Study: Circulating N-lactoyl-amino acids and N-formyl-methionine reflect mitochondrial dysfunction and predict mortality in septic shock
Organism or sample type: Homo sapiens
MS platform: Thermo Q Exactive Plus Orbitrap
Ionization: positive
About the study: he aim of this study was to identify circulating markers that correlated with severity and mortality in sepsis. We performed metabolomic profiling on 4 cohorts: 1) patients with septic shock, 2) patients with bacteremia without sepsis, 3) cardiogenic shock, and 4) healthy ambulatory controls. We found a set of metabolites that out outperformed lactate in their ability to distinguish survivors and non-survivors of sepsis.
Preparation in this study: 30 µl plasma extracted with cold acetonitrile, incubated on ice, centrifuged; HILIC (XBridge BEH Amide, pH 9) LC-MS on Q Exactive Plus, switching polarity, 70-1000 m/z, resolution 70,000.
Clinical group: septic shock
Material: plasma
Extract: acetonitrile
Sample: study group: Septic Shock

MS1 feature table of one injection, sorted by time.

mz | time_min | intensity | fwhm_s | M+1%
74.060 | 1.40 | 1.2e6 | 5 | -
125.071 | 1.40 | 3.4e5 | 5 | -
72.081 | 1.43 | 5.3e5 | 4 | -
144.982 | 1.44 | 1.1e6 | 7 | -
89.616 | 1.46 | 9.8e5 | 5 | -
90.064 | 1.46 | 9.0e5 | 7 | -
112.039 | 1.46 | 7.9e5 | 6 | -
164.107 | 1.46 | 7.3e5 | 9 | -
581.239 | 1.46 | 7.3e5 | 5 | -
109.078 | 1.46 | 7.3e5 | 5 | -
202.086 | 1.46 | 7.3e5 | 5 | -
106.065 | 1.46 | 7.2e5 | 6 | -
146.980 | 1.46 | 6.0e5 | 7 | -
117.070 | 1.46 | 5.3e5 | 5 | -
260.058 | 1.46 | 4.6e5 | 5 | -
142.123 | 1.46 | 4.3e5 | 3 | -
149.107 | 1.46 | 3.2e5 | 9 | -
363.216 | 1.48 | 8.6e5 | 5 | -
149.117 | 1.48 | 8.1e5 | 6 | -
848.652 | 1.48 | 6.1e5 | 6 | -
790.573 | 1.48 | 5.9e5 | 3 | -
92.731 | 1.48 | 5.8e5 | 5 | -
820.583 | 1.48 | 4.4e5 | 5 | -
874.664 | 1.48 | 4.1e5 | 7 | -
172.133 | 1.48 | 3.5e5 | 9 | -
850.667 | 1.48 | 3.3e5 | 9 | -
98.984 | 1.48 | 2.4e5 | 7 | -
89.952 | 1.50 | 1.1e6 | 6 | -
86.726 | 1.50 | 7.9e5 | 5 | -
822.599 | 1.50 | 5.6e5 | 8 | -
84.282 | 1.50 | 5.5e5 | 9 | -
88.288 | 1.50 | 3.8e5 | 5 | -
876.681 | 1.50 | 3.4e5 | 7 | -
92.955 | 1.50 | 3.0e5 | 5 | -
754.538 | 1.52 | 9.4e5 | 8 | 56
798.598 | 1.52 | 8.9e5 | 7 | 39
125.000 | 1.52 | 8.2e5 | 12 | -
90.289 | 1.52 | 6.9e5 | 7 | -
778.537 | 1.52 | 5.1e5 | 5 | -
90.400 | 1.52 | 4.1e5 | 8 | -
750.543 | 1.52 | 4.1e5 | 7 | -
792.553 | 1.52 | 2.7e5 | 9 | -
878.698 | 1.52 | 2.7e5 | 8 | -
752.557 | 1.52 | 2.3e5 | 9 | -
98.984 | 1.54 | 7.9e5 | 10 | -
84.060 | 1.54 | 7.5e5 | 6 | -
764.523 | 1.54 | 7.4e5 | 6 | 28
82.052 | 1.54 | 7.0e5 | 6 | -
184.068 | 1.54 | 4.7e5 | 10 | -
81.045 | 1.54 | 4.4e5 | 6 | -
86.096 | 1.54 | 3.2e5 | 17 | -
87.621 | 1.54 | 2.4e5 | 7 | -
111.043 | 1.54 | 1.8e5 | 6 | -
770.567 | 1.56 | 9.3e5 | 7 | 48
766.536 | 1.56 | 6.4e5 | 7 | 53
251.060 | 1.56 | 5.3e5 | 7 | -
189.639 | 1.56 | 4.3e5 | 7 | -
720.588 | 1.56 | 2.4e5 | 10 | -
189.890 | 1.56 | 2.1e5 | 6 | -
774.597 | 1.58 | 1.2e6 | 9 | 33
294.160 | 1.58 | 1.1e6 | 6 | -
135.101 | 1.58 | 7.1e5 | 10 | -
740.522 | 1.58 | 6.8e5 | 8 | 62
81.393 | 1.58 | 5.8e5 | 6 | -
742.537 | 1.58 | 5.6e5 | 8 | 54
84.730 | 1.58 | 4.8e5 | 5 | -
718.573 | 1.58 | 4.5e5 | 7 | 58
354.145 | 1.58 | 4.4e5 | 3 | -
704.522 | 1.58 | 3.8e5 | 5 | -
87.622 | 1.58 | 2.8e5 | 7 | -
190.143 | 1.58 | 1.8e5 | 5 | -
716.522 | 1.60 | 6.4e5 | 6 | 49
718.538 | 1.60 | 4.6e5 | 6 | -
193.143 | 1.60 | 3.4e5 | 5 | -
720.553 | 1.60 | 2.6e5 | 6 | -
195.113 | 1.62 | 1.2e6 | 5 | -
774.563 | 1.62 | 8.8e5 | 6 | -
277.036 | 1.62 | 8.5e5 | 6 | -
689.559 | 1.62 | 8.3e5 | 5 | 47
130.050 | 1.62 | 7.6e5 | 6 | -
673.527 | 1.62 | 7.0e5 | 5 | -
776.579 | 1.62 | 6.8e5 | 6 | 51
727.575 | 1.62 | 6.2e5 | 5 | 36
398.326 | 1.62 | 5.8e5 | 3 | -
238.120 | 1.62 | 5.0e5 | 3 | -
256.300 | 1.62 | 4.7e5 | 5 | -
310.075 | 1.62 | 3.9e5 | 6 | -
324.135 | 1.62 | 3.6e5 | 6 | -
781.619 | 1.62 | 3.6e5 | 7 | -
807.634 | 1.62 | 3.3e5 | 7 | -
126.030 | 1.62 | 3.0e5 | 6 | -
904.588 | 1.62 | 2.9e5 | 7 | -
78.285 | 1.62 | 2.7e5 | 6 | -
83.060 | 1.62 | 2.2e5 | 101 | -
170.056 | 1.62 | 1.8e5 | 8 | -
757.620 | 1.64 | 9.5e5 | 6 | -
785.650 | 1.64 | 9.2e5 | 8 | 67
783.635 | 1.64 | 7.2e5 | 5 | -
372.311 | 1.64 | 4.1e5 | 3 | -
90.176 | 1.64 | 2.8e5 | 3 | -
818.636 | 1.64 | 2.7e5 | 18 | -
226.099 | 1.64 | 2.2e5 | 12 | -
717.589 | 1.64 | 1.9e5 | 5 | -
370.295 | 1.66 | 9.7e5 | 5 | -
583.254 | 1.66 | 9.6e5 | 6 | 40
299.139 | 1.66 | 9.4e5 | 7 | -
498.107 | 1.66 | 7.1e5 | 3 | -
816.621 | 1.66 | 4.7e5 | 12 | 49
570.356 | 1.66 | 4.5e5 | 6 | -
500.104 | 1.66 | 3.9e5 | 3 | -
365.232 | 1.66 | 3.4e5 | 5 | -
179.128 | 1.66 | 3.1e5 | 15 | -
285.123 | 1.66 | 2.8e5 | 18 | -
244.202 | 1.66 | 2.4e5 | 14 | -
283.108 | 1.66 | 1.6e5 | 10 | -
568.339 | 1.68 | 5.3e5 | 7 | -
167.118 | 1.68 | 3.2e5 | 14 | -
173.113 | 1.68 | 2.5e5 | 12 | -
82.065 | 1.68 | 2.1e5 | 12 | -
344.279 | 1.69 | 1.2e6 | 5 | -
368.279 | 1.69 | 1.2e6 | 5 | -
80.049 | 1.69 | 1.1e6 | 33 | -
171.101 | 1.69 | 5.0e5 | 4 | -
508.376 | 1.69 | 4.0e5 | 5 | -
154.074 | 1.69 | 3.7e5 | 11 | -
542.324 | 1.69 | 3.5e5 | 6 | -
285.135 | 1.71 | 1.1e6 | 15 | 15
126.075 | 1.71 | 9.9e5 | 8 | -
482.324 | 1.71 | 9.7e5 | 6 | -
502.292 | 1.71 | 9.0e5 | 5 | -
518.322 | 1.71 | 7.3e5 | 5 | 37
526.293 | 1.71 | 6.7e5 | 5 | -
126.042 | 1.71 | 6.5e5 | 11 | -
118.086 | 1.71 | 4.7e5 | 9 | -
137.071 | 1.71 | 4.4e5 | 35 | -
126.073 | 1.71 | 3.7e5 | 14 | -
171.087 | 1.71 | 3.2e5 | 14 | -
126.138 | 1.73 | 1.1e6 | 6 | -
126.104 | 1.73 | 8.3e5 | 15 | -
96.081 | 1.73 | 5.9e5 | 7 | -
480.308 | 1.73 | 4.4e5 | 5 | -
126.053 | 1.73 | 2.2e5 | 11 | -
126.130 | 1.73 | 2.0e5 | 13 | -
229.166 | 1.75 | 6.2e5 | 18 | -
184.060 | 1.75 | 3.8e5 | 12 | -
326.162 | 1.75 | 3.1e5 | 8 | -
900.800 | 1.75 | 2.0e5 | 26 | -
126.112 | 1.77 | 1.0e6 | 7 | -
126.100 | 1.77 | 9.4e5 | 12 | -
478.292 | 1.77 | 7.7e5 | 6 | -
334.117 | 1.77 | 6.5e5 | 10 | -
84.044 | 1.77 | 2.9e5 | 14 | -
482.240 | 1.77 | 2.8e5 | 5 | -
844.653 | 1.77 | 2.6e5 | 16 | 45
112.075 | 1.77 | 2.5e5 | 11 | -
90.091 | 1.77 | 2.2e5 | 20 | -
270.124 | 1.77 | 2.1e5 | 9 | -
787.659 | 1.77 | 1.7e5 | 12 | -
759.630 | 1.77 | 9.7e4 | 25 | -
363.200 | 1.79 | 5.7e5 | 13 | -
454.292 | 1.79 | 5.3e5 | 6 | -
468.308 | 1.79 | 4.2e5 | 6 | -
350.091 | 1.79 | 2.3e5 | 8 | -
819.641 | 1.79 | 1.2e5 | 12 | -
86.060 | 1.81 | 4.9e5 | 17 | -
72.081 | 1.81 | 4.2e5 | 49 | -
194.092 | 1.81 | 1.8e5 | 12 | -
873.772 | 1.81 | 1.8e5 | 20 | -
904.588 | 1.81 | 1.7e5 | 7 | -
75.100 | 1.81 | 1.5e5 | 18 | -
111.092 | 1.81 | 1.3e5 | 12 | -
398.326 | 1.83 | 2.2e5 | 6 | -
70.065 | 1.83 | 2.1e5 | 15 | -
725.556 | 1.83 | 1.4e5 | 17 | -
218.092 | 1.85 | 4.3e5 | 14 | -
115.050 | 1.85 | 3.1e5 | 8 | -
498.108 | 1.85 | 3.1e5 | 22 | -
673.527 | 1.85 | 2.0e5 | 5 | -
293.070 | 1.85 | 1.3e5 | 6 | -
372.311 | 1.85 | 1.2e5 | 11 | -
228.098 | 1.85 | 8.4e4 | 8 | -
225.999 | 1.87 | 1.1e6 | 17 | -
340.130 | 1.87 | 7.4e5 | 17 | -
192.160 | 1.87 | 3.9e5 | 12 | -
215.139 | 1.87 | 3.9e5 | 12 | -
370.295 | 1.87 | 3.6e5 | 10 | -
872.769 | 1.87 | 2.3e5 | 27 | -
500.105 | 1.87 | 2.2e5 | 19 | -
357.157 | 1.87 | 2.2e5 | 21 | -
361.183 | 1.87 | 1.6e5 | 10 | -
145.076 | 1.87 | 1.5e5 | 6 | -
227.060 | 1.87 | 8.3e4 | 10 | -
849.772 | 1.87 | 7.1e4 | 10 | -
129.066 | 1.89 | 9.7e5 | 10 | -
87.055 | 1.89 | 4.3e5 | 11 | -
874.784 | 1.91 | 4.3e5 | 37 | -
389.147 | 1.91 | 3.3e5 | 14 | -
280.109 | 1.91 | 3.3e5 | 30 | -
372.120 | 1.91 | 2.7e5 | 17 | -
385.188 | 1.91 | 2.0e5 | 13 | -
362.112 | 1.91 | 1.0e5 | 6 | -
356.279 | 1.91 | 9.2e4 | 7 | -
323.117 | 1.91 | 6.1e4 | 10 | -
303.123 | 1.91 | 5.3e4 | 8 | -
175.087 | 1.93 | 1.0e6 | 19 | 13
199.001 | 1.93 | 6.3e5 | 42 | -
144.982 | 1.93 | 6.1e5 | 20 | -
461.314 | 1.93 | 2.4e5 | 13 | -
316.114 | 1.93 | 1.9e5 | 10 | -
267.052 | 1.93 | 1.5e5 | 10 | -
898.785 | 1.93 | 1.1e5 | 23 | -
901.803 | 1.93 | 1.1e5 | 29 | -
359.172 | 1.93 | 1.0e5 | 6 | -
132.044 | 1.93 | 9.0e4 | 8 | -
394.102 | 1.93 | 7.7e4 | 6 | -
878.809 | 1.93 | 7.6e4 | 33 | -
169.134 | 1.93 | 7.5e4 | 38 | -
799.668 | 1.93 | 6.9e4 | 20 | -
726.559 | 1.93 | 6.3e4 | 7 | -
372.259 | 1.95 | 9.6e5 | 14 | 18
409.183 | 1.95 | 8.8e5 | 17 | 23
123.055 | 1.95 | 6.1e5 | 12 | -
388.233 | 1.95 | 5.8e5 | 19 | -
200.103 | 1.95 | 4.3e5 | 13 | -
310.120 | 1.95 | 3.5e5 | 19 | -
548.364 | 1.95 | 2.9e5 | 20 | 27
126.012 | 1.95 | 2.8e5 | 17 | -
89.058 | 1.95 | 2.4e5 | 19 | -
133.086 | 1.95 | 2.3e5 | 7 | -
344.211 | 1.95 | 2.3e5 | 12 | -
253.118 | 1.95 | 2.3e5 | 14 | -
432.241 | 1.95 | 1.8e5 | 17 | -
417.178 | 1.95 | 1.7e5 | 6 | -
246.068 | 1.95 | 1.7e5 | 12 | -
177.112 | 1.95 | 1.2e5 | 13 | -
158.060 | 1.95 | 1.0e5 | 19 | -
473.307 | 1.95 | 7.9e4 | 5 | -
313.153 | 1.95 | 6.6e4 | 13 | -
905.834 | 1.95 | 6.5e4 | 10 | -
147.055 | 1.95 | 6.0e4 | 32 | -
369.283 | 1.95 | 5.5e4 | 19 | -
365.157 | 1.97 | 4.3e5 | 14 | -
356.125 | 1.97 | 3.7e5 | 17 | -
225.069 | 1.97 | 2.7e5 | 10 | -
289.248 | 1.97 | 2.0e5 | 22 | -
127.088 | 1.97 | 1.3e5 | 6 | -
284.207 | 1.97 | 1.3e5 | 11 | -
517.332 | 1.97 | 8.7e4 | 7 | -
321.131 | 1.97 | 8.7e4 | 8 | -
387.994 | 1.97 | 7.7e4 | 8 | -
199.144 | 1.97 | 7.1e4 | 10 | -
431.978 | 1.97 | 6.6e4 | 10 | -
195.123 | 1.99 | 1.1e6 | 12 | 15
453.209 | 1.99 | 1.0e6 | 16 | 21
460.311 | 1.99 | 8.8e5 | 18 | -
125.107 | 1.99 | 8.7e5 | 5 | -
256.175 | 1.99 | 8.2e5 | 12 | 12
497.236 | 1.99 | 8.0e5 | 14 | 27
459.280 | 1.99 | 6.6e5 | 17 | 21
89.060 | 1.99 | 6.1e5 | 16 | -
504.338 | 1.99 | 5.6e5 | 18 | 27
541.262 | 1.99 | 5.5e5 | 11 | 33
328.233 | 1.99 | 3.4e5 | 14 | -
585.288 | 1.99 | 2.6e5 | 13 | -
313.143 | 1.99 | 2.5e5 | 211 | -
875.789 | 1.99 | 2.4e5 | 36 | -
223.054 | 1.99 | 1.6e5 | 19 | -
173.128 | 1.99 | 1.2e5 | 17 | -
157.975 | 1.99 | 1.2e5 | 39 | -
212.149 | 1.99 | 1.1e5 | 8 | -
388.510 | 1.99 | 1.1e5 | 16 | -
161.018 | 1.99 | 1.0e5 | 7 | -
432.581 | 1.99 | 9.2e4 | 13 | -
173.071 | 1.99 | 8.8e4 | 22 | -
86.055 | 1.99 | 7.8e4 | 13 | -
266.150 | 1.99 | 5.4e4 | 8 | -
89.058 | 2.01 | 2.9e5 | 11 | -
101.071 | 2.01 | 2.5e5 | 12 | -
503.306 | 2.01 | 2.5e5 | 16 | -
569.314 | 2.01 | 2.5e5 | 17 | -
125.071 | 2.01 | 2.2e5 | 17 | -
223.084 | 2.01 | 2.1e5 | 11 | -
97.062 | 2.01 | 1.7e5 | 17 | -
258.066 | 2.01 | 1.5e5 | 11 | -
108.068 | 2.01 | 1.4e5 | 16 | -
227.002 | 2.01 | 1.4e5 | 17 | -
227.995 | 2.01 | 1.3e5 | 13 | -
629.314 | 2.01 | 1.1e5 | 20 | -
227.175 | 2.01 | 9.3e4 | 12 | -
186.126 | 2.03 | 3.1e5 | 13 | -
876.800 | 2.03 | 2.9e5 | 37 | -
98.060 | 2.03 | 1.7e5 | 14 | -
298.097 | 2.03 | 1.2e5 | 13 | -
592.390 | 2.03 | 1.1e5 | 17 | -
317.056 | 2.03 | 9.2e4 | 8 | -
296.135 | 2.03 | 8.5e4 | 7 | -
369.351 | 2.03 | 7.1e4 | 20 | -
196.154 | 2.03 | 6.9e4 | 10 | -
78.173 | 2.03 | 6.7e4 | 7 | -
125.107 | 2.05 | 1.2e6 | 10 | -
207.110 | 2.05 | 1.1e6 | 13 | 13
437.235 | 2.05 | 1.0e6 | 17 | -
481.262 | 2.05 | 8.8e5 | 17 | 22
151.097 | 2.05 | 6.4e5 | 11 | 10
349.183 | 2.05 | 6.3e5 | 16 | 14
230.186 | 2.05 | 4.6e5 | 14 | 18
326.709 | 2.05 | 4.5e5 | 20 | 33
388.275 | 2.05 | 4.4e5 | 16 | -
476.271 | 2.05 | 4.3e5 | 18 | -
432.305 | 2.05 | 3.9e5 | 16 | -
476.335 | 2.05 | 3.5e5 | 14 | -
432.320 | 2.05 | 2.3e5 | 17 | -
902.816 | 2.05 | 2.3e5 | 29 | 64
258.218 | 2.05 | 2.2e5 | 14 | -
305.157 | 2.05 | 1.9e5 | 14 | -
168.123 | 2.05 | 1.8e5 | 11 | -
245.194 | 2.05 | 1.6e5 | 19 | -
322.120 | 2.05 | 1.5e5 | 11 | -
904.589 | 2.05 | 1.3e5 | 8 | -
613.340 | 2.05 | 1.1e5 | 18 | -
119.075 | 2.05 | 1.1e5 | 18 | -
544.133 | 2.05 | 1.0e5 | 24 | -
370.735 | 2.05 | 1.0e5 | 16 | -
97.040 | 2.05 | 7.4e4 | 39 | -
199.181 | 2.05 | 6.9e4 | 78 | -
191.081 | 2.05 | 6.8e4 | 16 | -
243.182 | 2.07 | 1.1e6 | 13 | 10
118.086 | 2.07 | 7.5e5 | 44 | -
145.061 | 2.07 | 2.3e5 | 12 | -
161.092 | 2.07 | 2.2e5 | 11 | -
302.244 | 2.07 | 1.2e5 | 18 | -
369.193 | 2.07 | 1.0e5 | 16 | -
214.064 | 2.07 | 9.9e4 | 10 | -
116.107 | 2.07 | 5.3e4 | 68 | -
143.118 | 2.09 | 5.4e5 | 13 | -
144.066 | 2.09 | 3.3e5 | 12 | -
348.723 | 2.09 | 2.7e5 | 20 | 47
697.441 | 2.09 | 2.3e5 | 19 | -
183.074 | 2.09 | 1.1e5 | 10 | -
337.142 | 2.09 | 9.8e4 | 34 | -
112.039 | 2.09 | 9.2e4 | 10 | -
185.213 | 2.09 | 8.3e4 | 10 | -
98.984 | 2.09 | 7.9e4 | 20 | -
570.317 | 2.09 | 7.7e4 | 11 | -
467.301 | 2.09 | 6.2e4 | 17 | -
130.081 | 2.09 | 5.8e4 | 14 | -
486.089 | 2.09 | 4.9e4 | 17 | -
244.191 | 2.11 | 1.2e6 | 19 | -
226.180 | 2.11 | 1.0e6 | 18 | 13
299.139 | 2.11 | 8.8e5 | 13 | 20
212.118 | 2.11 | 8.3e5 | 19 | 16
251.175 | 2.11 | 6.7e5 | 16 | 18
525.288 | 2.11 | 4.3e5 | 18 | -
438.239 | 2.11 | 2.3e5 | 18 | -
185.122 | 2.11 | 2.2e5 | 12 | -
476.278 | 2.11 | 2.0e5 | 18 | -
103.050 | 2.11 | 1.4e5 | 8 | -
173.078 | 2.11 | 1.3e5 | 12 | -
815.690 | 2.11 | 1.2e5 | 14 | -
199.108 | 2.11 | 1.1e5 | 12 | -
256.263 | 2.11 | 8.7e4 | 23 | -
129.052 | 2.11 | 8.0e4 | 10 | -
275.039 | 2.11 | 7.3e4 | 16 | -
502.102 | 2.11 | 7.2e4 | 16 | -
308.892 | 2.11 | 6.1e4 | 10 | -
127.050 | 2.11 | 5.1e4 | 21 | -
81.070 | 2.11 | 4.4e4 | 10 | -
335.223 | 2.13 | 9.7e5 | 22 | 36
261.065 | 2.13 | 3.2e5 | 27 | -
526.292 | 2.13 | 3.0e5 | 27 | 25
526.377 | 2.13 | 1.9e5 | 25 | -
740.463 | 2.13 | 1.8e5 | 22 | -
266.173 | 2.13 | 1.6e5 | 20 | -
116.985 | 2.13 | 1.4e5 | 13 | -
114.987 | 2.13 | 1.4e5 | 11 | -
504.309 | 2.13 | 1.1e5 | 34 | -
148.039 | 2.13 | 1.0e5 | 37 | -
318.197 | 2.13 | 9.9e4 | 16 | -
117.066 | 2.13 | 9.8e4 | 16 | -
250.093 | 2.13 | 9.6e4 | 12 | -
311.128 | 2.13 | 8.7e4 | 12 | -
338.135 | 2.13 | 7.6e4 | 16 | -
119.090 | 2.13 | 7.6e4 | 8 | -
314.886 | 2.13 | 6.1e4 | 8 | -
732.608 | 2.13 | 6.1e4 | 7 | -
566.321 | 2.13 | 5.2e4 | 13 | -
357.235 | 2.15 | 1.0e6 | 23 | 40
116.071 | 2.15 | 7.6e5 | 14 | -
523.359 | 2.15 | 7.4e5 | 23 | -
379.249 | 2.15 | 6.4e5 | 22 | 14
494.324 | 2.15 | 5.3e5 | 27 | -
156.077 | 2.15 | 4.4e5 | 13 | -
384.079 | 2.15 | 3.8e5 | 19 | -
188.103 | 2.15 | 2.8e5 | 11 | -
155.081 | 2.15 | 2.5e5 | 11 | -
877.803 | 2.15 | 1.6e5 | 40 | -
508.376 | 2.15 | 1.6e5 | 22 | -
423.275 | 2.15 | 1.6e5 | 23 | 44
176.103 | 2.15 | 1.5e5 | 14 | -
310.890 | 2.15 | 1.4e5 | 10 | -
